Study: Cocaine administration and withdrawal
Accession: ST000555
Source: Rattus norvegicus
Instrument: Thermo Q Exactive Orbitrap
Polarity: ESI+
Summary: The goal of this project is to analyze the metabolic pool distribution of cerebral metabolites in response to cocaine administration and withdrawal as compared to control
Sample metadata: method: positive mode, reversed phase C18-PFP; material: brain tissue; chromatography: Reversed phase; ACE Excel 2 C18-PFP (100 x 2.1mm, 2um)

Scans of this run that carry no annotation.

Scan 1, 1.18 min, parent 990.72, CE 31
above 25% of base peak | 810.38, 867.48
5-25% | 324.80, 529.55, 643.50, 829.32

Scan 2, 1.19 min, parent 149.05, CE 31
above 25% of base peak | 102.06, 121.05, 130.05, 131.05
5-25% | 88.10, 103.09, 107.08
below 5% | 58.14, 73.18, 74.16, 79.19, 86.23, 87.46, 93.05, 104.19, 105.14, 113.08, 116.97, 120.36, 122.15, 132.07, 133.11

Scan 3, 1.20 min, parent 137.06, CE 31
above 25% of base peak | 81.14, 95.21, 100.06, 119.04, 137.09
5-25% | 90.20, 91.12, 93.18, 101.12, 108.19, 109.19, 110.13, 118.04
below 5% | 57.21, 65.08, 89.13, 94.14, 107.10, 111.27, 114.20, 120.22, 121.05

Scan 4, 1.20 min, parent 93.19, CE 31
above 25% of base peak | 75.15
5-25% | 57.11

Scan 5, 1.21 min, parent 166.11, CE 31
above 25% of base peak | 149.03
below 5% | 120.09, 123.10, 124.11, 131.08, 138.16, 150.08, 166.09

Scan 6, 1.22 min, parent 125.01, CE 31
above 25% of base peak | 97.19, 107.07
5-25% | 68.15, 69.18, 79.15, 81.14, 82.14, 83.16, 96.12, 106.03, 108.12, 125.07
below 5% | 57.19, 58.22, 67.32, 80.25, 93.09, 95.00, 98.18, 109.06

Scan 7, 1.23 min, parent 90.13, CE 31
above 25% of base peak | 61.98, 72.13
below 5% | 57.13, 58.38, 59.89, 60.64, 73.15

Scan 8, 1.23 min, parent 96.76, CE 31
above 25% of base peak | 55.21, 69.14, 79.19
5-25% | 97.03
below 5% | 61.14, 66.99, 68.02, 75.86, 78.56, 80.09

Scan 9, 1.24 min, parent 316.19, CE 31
above 25% of base peak | 137.08, 154.07
5-25% | 298.17
below 5% | 91.12, 119.09, 280.08

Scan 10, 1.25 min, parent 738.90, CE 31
above 25% of base peak | 234.32, 462.15, 542.24, 577.33, 617.95, 648.27, 658.14, 684.23, 720.30
5-25% | 316.02, 324.99, 387.68, 428.01, 429.21

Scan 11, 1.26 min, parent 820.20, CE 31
above 25% of base peak | 283.19, 341.96, 448.10, 505.07, 511.25, 567.84, 593.23, 648.08, 667.40, 704.08, 738.18, 739.29, 770.86, 781.11, 784.17
5-25% | 428.87, 486.78, 679.39, 803.19

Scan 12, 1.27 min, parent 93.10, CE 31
above 25% of base peak | 75.09
5-25% | 57.08
